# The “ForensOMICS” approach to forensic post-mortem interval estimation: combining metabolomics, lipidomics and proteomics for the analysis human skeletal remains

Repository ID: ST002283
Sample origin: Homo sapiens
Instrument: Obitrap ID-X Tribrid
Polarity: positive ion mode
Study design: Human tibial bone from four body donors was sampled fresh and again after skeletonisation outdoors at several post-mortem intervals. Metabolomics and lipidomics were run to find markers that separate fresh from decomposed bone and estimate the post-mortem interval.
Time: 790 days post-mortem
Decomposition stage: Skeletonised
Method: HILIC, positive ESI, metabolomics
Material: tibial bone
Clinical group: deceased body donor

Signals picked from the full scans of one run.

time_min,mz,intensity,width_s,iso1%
4.21,452.3935,8.5e4,8,-
4.21,663.4521,8.3e4,5,-
4.21,275.1016,8.2e4,4,-
4.21,463.2268,8.0e4,3,-
4.21,311.1702,7.9e4,6,-
4.21,154.0969,7.9e4,4,-
4.21,670.3256,7.6e4,3,-
4.21,864.0353,7.5e4,3,-
4.21,428.2490,7.3e4,6,-
4.21,337.1473,7.0e4,8,-
4.21,172.0396,6.8e4,5,-
4.21,716.4347,6.6e4,10,-
4.21,554.3916,6.5e4,5,-
4.21,685.5630,6.4e4,7,-
4.21,946.1509,5.8e4,15,-
4.21,217.1046,5.6e4,3,-
4.21,365.1795,5.5e4,6,-
4.21,708.5092,5.5e4,15,-
4.21,103.9551,5.4e4,4,-
4.21,597.0448,5.4e4,8,-
4.21,247.1067,5.2e4,2,-
4.21,114.0657,5.2e4,3,-
4.21,644.4552,5.1e4,6,-
4.21,186.0866,5.0e4,5,-
4.21,146.0999,4.5e4,4,-
4.21,133.0854,4.1e4,19,-
4.21,173.0915,4.0e4,11,-
4.21,158.1533,4.0e4,5,-
4.21,103.0861,4.0e4,18,-
4.22,156.0762,1.6e5,6,-
4.22,508.3239,1.5e5,11,-
4.22,187.1070,1.2e5,5,-
4.22,568.7327,9.3e4,8,54
4.22,567.6937,7.7e4,5,-
4.22,651.4542,7.3e4,3,-
4.22,424.3625,6.4e4,10,-
4.22,157.0602,5.6e4,5,-
4.22,779.0471,5.1e4,5,-
4.22,286.1389,4.8e4,6,-
4.22,697.4379,4.2e4,43,-
4.22,377.3254,4.0e4,13,-
4.22,141.1017,4.0e4,4,-
4.23,489.2422,4.7e4,7,-
4.24,312.1543,1.2e5,8,-
4.24,669.3224,1.2e5,5,-
4.24,351.1632,1.0e5,8,-
4.24,329.1807,8.0e4,8,-
4.24,467.2601,5.6e4,5,-
4.24,612.7586,4.9e4,12,-
4.26,183.1121,3.9e4,11,-
4.27,315.1651,5.4e4,7,-
4.27,626.0610,4.6e4,7,-
4.28,594.4430,2.6e5,9,-
4.28,816.6377,1.8e5,15,-
4.28,728.5859,1.3e5,13,-
4.28,643.9056,1.3e5,8,-
4.28,709.9444,1.3e5,4,-
4.28,879.6087,1.2e5,9,-
4.28,491.8743,1.2e5,37,-
4.28,549.0601,1.1e5,7,-
4.28,124.0864,1.1e5,6,-
4.28,749.0354,1.1e5,6,-
4.28,243.1330,9.7e4,6,-
4.28,158.0918,9.4e4,5,-
4.28,616.9573,9.4e4,12,-
4.28,797.9965,9.1e4,3,-
4.28,445.2870,8.8e4,16,-
4.28,378.1744,8.0e4,6,-
4.28,110.0595,6.6e4,6,-
4.28,468.3880,6.5e4,13,-
4.28,540.4453,5.7e4,17,-
4.28,356.1919,5.5e4,13,-
4.28,572.9314,5.4e4,15,-
4.28,776.4827,5.1e4,16,-
4.28,464.4297,5.0e4,82,-
4.28,666.4666,4.6e4,12,-
4.28,754.4723,4.6e4,15,-
4.28,379.1583,4.6e4,7,-
4.28,646.9677,4.5e4,5,-
4.28,622.3939,4.5e4,10,-
4.28,265.1149,4.4e4,6,-
4.28,863.5333,4.3e4,10,-
4.28,357.1760,4.2e4,9,-
4.28,837.0870,4.1e4,5,-
4.28,414.2338,4.0e4,12,-
4.29,114.1021,1.1e5,4,-
4.29,593.0863,8.6e4,13,-
4.29,506.3909,7.5e4,4,-
4.29,611.0513,6.9e4,4,-
4.29,865.5927,6.3e4,3,56
4.29,653.4119,4.7e4,21,-
4.29,732.4589,4.6e4,12,-
4.29,844.5839,4.0e4,14,-
4.30,184.1073,5.2e4,5,-
4.31,240.0946,7.5e4,6,-
4.32,644.4069,5.0e4,20,-
4.33,252.0945,6.3e4,6,-
4.33,236.0997,4.5e4,5,-
4.35,281.1232,6.8e4,6,-
4.36,111.0911,7.8e4,10,-
4.37,532.2383,5.2e4,6,-
4.37,393.2092,4.3e4,20,-
4.38,100.0865,5.5e4,5,-
4.39,115.0748,1.7e5,5,-
4.39,762.5306,1.3e5,7,40
4.39,252.1081,1.0e5,5,-
4.39,363.1650,4.8e4,7,-
4.40,132.1013,2.1e5,5,-
4.40,371.1920,1.5e5,8,21
4.40,268.1281,5.1e4,9,-
4.41,459.0843,1.2e5,4,-
4.41,158.0918,1.1e5,6,-
4.41,461.0819,5.2e4,4,-
4.42,307.1366,9.7e4,7,-
4.42,285.1547,6.9e4,8,-
4.42,523.0454,5.2e4,4,-
4.42,393.1739,4.4e4,8,-
4.42,156.1125,4.4e4,6,-
4.44,296.0426,6.5e4,5,-
4.44,418.0579,5.3e4,5,-
4.44,172.1074,4.2e4,8,-
4.45,238.0426,4.4e4,6,-
4.46,155.0810,5.8e4,8,-
4.46,128.0814,5.2e4,6,-
4.47,200.1023,2.3e5,7,13
4.47,183.0758,2.0e5,6,-
4.47,238.0580,6.9e4,8,-
4.47,612.4240,4.8e4,5,-
4.47,256.1898,4.7e4,8,-
4.48,286.1751,7.0e4,5,-
4.49,456.2443,8.1e4,6,-
4.51,271.1391,2.3e5,6,17
4.51,169.0965,5.1e4,7,-
4.52,146.0918,1.6e5,5,-
4.52,197.0914,1.1e5,6,-
4.52,329.1921,9.6e4,6,-
4.52,342.2126,8.8e4,5,-
4.52,316.1968,7.8e4,6,-
4.52,309.0948,6.7e4,6,-
4.52,578.7457,4.8e4,4,-
4.52,253.1284,4.2e4,6,-
4.52,230.1378,4.1e4,5,-
4.53,143.0809,9.4e4,5,-
4.53,203.1382,6.1e4,6,-
4.53,213.1701,4.9e4,4,-
4.53,666.1287,4.4e4,26,-
4.54,182.0893,7.8e4,5,-
4.55,181.1440,9.5e4,6,-
4.55,329.1807,9.0e4,8,-
4.55,583.7425,4.0e4,23,-
4.56,885.5472,4.6e4,14,-
4.56,114.1020,4.4e4,5,-
4.56,511.8273,4.2e4,29,-
4.57,721.5044,1.0e5,13,-
4.57,188.1023,4.8e4,11,-
4.60,195.1597,6.7e4,8,-
4.60,351.1632,5.7e4,12,-
4.60,312.1543,4.4e4,8,-
4.60,383.1919,4.0e4,10,-
4.61,144.1126,1.9e5,5,-
4.61,281.1211,6.0e4,8,-
4.62,126.0657,3.9e4,5,-
4.64,266.1102,1.5e5,6,-
4.64,244.1282,1.2e5,5,-
4.64,422.2004,8.3e4,9,-
4.64,211.1181,6.8e4,5,-
4.64,185.0913,5.9e4,5,-
4.64,794.5241,4.2e4,8,-
4.65,173.4596,1.1e5,3,-
4.65,400.2182,6.2e4,13,-
4.65,314.1134,6.0e4,3,-
4.65,282.1071,5.3e4,5,-
4.66,138.0656,1.8e5,4,-
4.66,339.1654,9.0e4,22,-
4.66,159.0758,7.7e4,6,-
4.66,397.2074,6.8e4,15,-
4.66,285.1546,6.4e4,6,-
4.66,307.1366,4.9e4,8,-
4.66,436.3985,4.8e4,130,-
4.66,134.1170,4.4e4,7,-
4.66,284.1702,4.2e4,14,-
4.66,627.0999,4.0e4,9,-
4.66,114.0544,4.0e4,9,-
4.66,414.3206,4.0e4,6,-
4.67,170.1281,2.6e5,6,-
4.67,110.0708,7.6e4,5,-
4.67,280.1258,5.8e4,6,-
4.67,822.5709,5.6e4,21,-
4.67,668.9812,5.4e4,19,-
4.67,181.0577,5.0e4,9,-
4.67,284.1595,4.8e4,7,-
4.67,453.2446,4.7e4,7,-
4.67,585.3338,4.5e4,6,-
4.67,156.0761,4.5e4,6,-
4.67,349.1476,4.3e4,7,-
4.70,216.0971,1.9e5,6,-
4.71,254.0528,9.7e4,5,-
4.71,365.1426,6.8e4,6,-
4.71,413.2136,4.7e4,5,-
4.72,199.0706,1.5e5,5,-
4.72,127.0861,8.5e4,6,-
4.72,379.1605,6.6e4,21,-
4.72,292.1258,6.0e4,8,-
4.72,554.3915,4.9e4,24,-
4.72,337.1475,4.2e4,6,-
4.72,315.1652,4.0e4,13,-
4.72,757.0333,3.9e4,21,-
4.73,201.1338,6.9e4,13,-
4.73,144.1377,6.4e4,5,-
4.73,170.0917,5.7e4,7,-
4.73,378.1743,4.6e4,7,-
4.73,356.1918,4.2e4,7,-
4.74,363.1648,9.4e4,6,-
4.74,371.1919,6.6e4,12,-
4.74,330.2124,4.4e4,6,-
4.75,225.0950,5.2e4,6,-
4.76,316.1967,5.3e4,8,-
4.76,309.0948,5.0e4,8,-
4.77,492.2439,2.0e5,6,29
4.77,130.0969,1.4e5,2,-
4.77,271.1391,1.4e5,8,-
4.77,183.0757,1.0e5,8,-
4.77,329.1918,6.7e4,8,-
4.79,226.1177,9.8e4,8,-
4.79,514.2256,4.6e4,5,-
4.80,130.0969,1.6e5,3,-
4.80,344.1920,4.2e4,5,-
4.80,279.2308,4.0e4,14,-
4.82,226.0677,8.7e4,6,-
4.83,442.2285,1.1e5,13,30
4.83,479.3081,7.9e4,10,-
4.83,612.4242,6.6e4,7,-
4.83,842.0225,4.9e4,10,-
4.83,837.0878,4.3e4,12,-
4.83,798.4983,4.1e4,8,-
4.83,946.1494,3.9e4,6,-
4.84,727.0231,8.8e4,4,-
4.84,245.1598,8.7e4,6,-
4.84,468.2441,5.9e4,8,-
4.84,640.4016,4.6e4,7,76
4.85,312.1542,2.0e5,6,16
4.85,393.2090,4.5e4,9,-
4.85,887.6069,4.3e4,5,-
4.85,273.1546,4.2e4,5,-
4.86,351.1630,2.9e5,5,14
4.86,128.0842,2.8e5,6,-
4.86,128.0869,5.8e4,5,-
4.86,145.1329,5.5e4,8,-
4.86,844.5845,4.8e4,9,-
4.86,452.3206,8.4e4,10,-
4.86,295.1366,8.2e4,5,-
4.86,553.0188,7.1e4,7,-
4.86,263.1105,5.1e4,5,-
4.86,655.0783,4.1e4,5,-
4.86,464.2103,4.1e4,12,-
4.87,311.1702,1.8e5,5,-
4.87,105.0654,7.2e4,5,-
4.87,622.4394,6.1e4,6,-
4.87,241.1286,4.8e4,12,-
4.87,583.7431,4.0e4,14,-
4.87,490.2260,4.0e4,6,-
4.88,111.0548,1.1e5,6,-
4.90,252.0945,2.4e5,6,-
4.90,173.4624,1.7e5,2,-
4.90,330.1647,1.4e5,6,-
4.90,245.1850,1.2e5,13,-
4.90,534.2184,1.0e5,8,-
4.90,666.4201,9.6e4,2,-
4.90,524.7069,8.8e4,5,-
4.90,129.0783,8.7e4,6,-
4.90,256.1282,8.6e4,11,-
4.90,230.1127,8.5e4,6,-
4.90,309.2260,7.7e4,6,-
4.90,167.0809,5.8e4,10,-
4.90,637.1120,5.8e4,8,-
4.90,414.3203,3.9e4,5,-
4.91,228.0970,2.6e5,6,-
4.91,212.1022,1.9e5,8,-
4.91,279.1693,1.5e5,7,-
4.91,245.1235,1.2e5,7,-
4.91,489.3130,9.4e4,4,-
4.91,923.6345,8.2e4,5,-
4.91,865.5933,7.1e4,7,-
4.91,902.6255,5.4e4,9,-
4.91,178.1220,4.5e4,48,-
4.91,367.1969,4.3e4,10,-
4.92,311.1371,1.4e5,5,-
4.92,290.1812,5.5e4,7,-
4.93,171.1234,2.6e5,5,-
4.93,611.3860,1.0e5,4,-
4.93,319.1170,6.7e4,5,-
4.93,199.1070,6.3e4,6,-
4.93,213.0861,6.1e4,8,-
4.93,185.0913,5.6e4,9,-
4.93,627.4351,4.7e4,9,-
4.93,456.2442,4.5e4,5,-
4.93,598.4174,4.0e4,3,-
4.94,222.0188,1.8e5,8,-
4.94,450.1618,1.3e5,4,-
4.94,462.2259,6.0e4,2,-
4.94,330.1754,5.8e4,6,-
4.94,200.1022,4.7e4,10,-
4.94,575.1565,4.3e4,3,-
4.95,470.2187,1.5e5,4,23
4.95,174.1230,1.3e5,6,-
4.95,218.1378,1.1e5,6,-
4.95,367.1197,1.0e5,4,-
4.95,412.1775,6.5e4,3,-
4.95,595.2325,6.1e4,3,-
4.95,249.0285,4.5e4,6,-
4.95,139.0860,4.4e4,9,-
4.96,550.1750,2.5e5,4,22
4.96,229.1207,2.4e5,5,-
4.96,755.2125,2.1e5,4,29
4.96,185.0622,1.5e5,5,-
4.96,405.0752,1.3e5,5,-
4.96,187.1068,8.7e4,6,-
4.96,534.3858,7.4e4,6,-
4.96,588.1307,7.3e4,4,-
4.96,733.2303,6.3e4,3,-
4.96,435.1508,5.9e4,6,-
4.96,512.2369,5.7e4,6,-
4.96,735.0201,5.0e4,17,-
4.96,183.3610,4.9e4,4,-
4.96,184.7692,4.9e4,4,-
4.96,612.3329,4.3e4,7,-
4.96,597.0450,4.3e4,15,-
4.96,611.7201,4.0e4,28,-
4.96,136.0864,3.9e4,3,-
4.97,846.7399,4.4e4,2,-
4.98,539.0475,1.1e5,5,-
4.98,567.6943,6.1e4,5,-
4.98,494.3176,4.1e4,5,-
4.99,285.1216,1.7e5,5,-
4.99,264.1122,8.0e4,5,-
4.99,710.4463,6.5e4,12,-
4.99,131.0810,5.9e4,7,-
4.99,612.7589,5.3e4,18,-
4.99,184.0917,5.0e4,5,-
4.99,469.8613,4.7e4,17,-
5.01,385.1711,5.2e4,9,-
5.01,313.1494,4.7e4,9,-
5.02,270.1438,2.1e5,8,-
5.02,297.1546,1.4e5,6,-
5.02,582.0351,1.3e5,2,-
5.02,819.5075,1.0e5,3,-
5.02,319.1365,9.9e4,6,-
5.02,607.7615,9.5e4,3,-
5.02,355.2080,8.3e4,5,-
5.02,141.1017,6.9e4,9,-
5.02,722.5074,6.6e4,10,-
5.02,626.0610,5.9e4,12,-
5.02,640.4021,5.9e4,10,-
5.02,328.1964,4.7e4,10,-
5.02,537.5336,4.3e4,24,-
5.02,622.3937,4.3e4,13,-
5.02,519.0406,4.2e4,8,-
5.03,143.1173,8.7e4,11,-
5.03,285.1546,6.9e4,6,-
5.03,292.1257,5.3e4,9,-
5.03,342.2120,4.6e4,8,-
5.04,307.1367,6.9e4,6,-
5.06,330.2123,4.7e4,7,-
5.06,422.2002,4.5e4,10,-
5.07,478.1896,1.5e5,6,31
5.07,255.1119,1.2e5,5,-
5.07,427.2289,1.1e5,8,-
5.07,267.1440,6.9e4,12,-
5.08,449.2109,8.9e4,9,-
5.10,514.2255,2.1e5,6,32
5.10,456.2079,1.2e5,6,29
5.10,475.2174,7.0e4,6,-
5.10,383.1919,5.2e4,10,-
5.10,210.0841,5.0e4,8,-
5.10,279.1579,4.4e4,3,-
5.10,416.2131,4.3e4,5,-
5.11,721.5044,1.0e5,29,-
5.11,283.1390,5.7e4,9,-
5.11,640.7362,5.1e4,4,-
5.11,197.1026,4.0e4,7,-
5.12,159.0271,2.6e5,5,-
5.13,180.1012,4.1e4,7,-
5.13,837.0877,4.1e4,13,-
5.15,341.1810,8.7e4,7,-
5.15,173.4625,8.6e4,3,-
5.15,325.1494,6.5e4,10,-
5.15,363.1630,5.3e4,7,-
5.15,400.2180,5.3e4,13,-
5.15,185.1390,4.4e4,5,-
5.15,519.0406,4.0e4,5,-
5.17,268.1153,6.3e4,9,-
5.23,293.1210,2.8e5,7,-
5.23,271.1391,2.5e5,6,12
5.23,253.1286,8.2e4,6,-
5.23,254.1126,5.0e4,9,-
5.23,166.1333,4.7e4,6,-
5.23,309.0949,4.4e4,7,-
5.23,112.0501,4.0e4,6,-
5.23,115.0861,3.9e4,13,-
5.24,734.5201,1.3e5,15,-
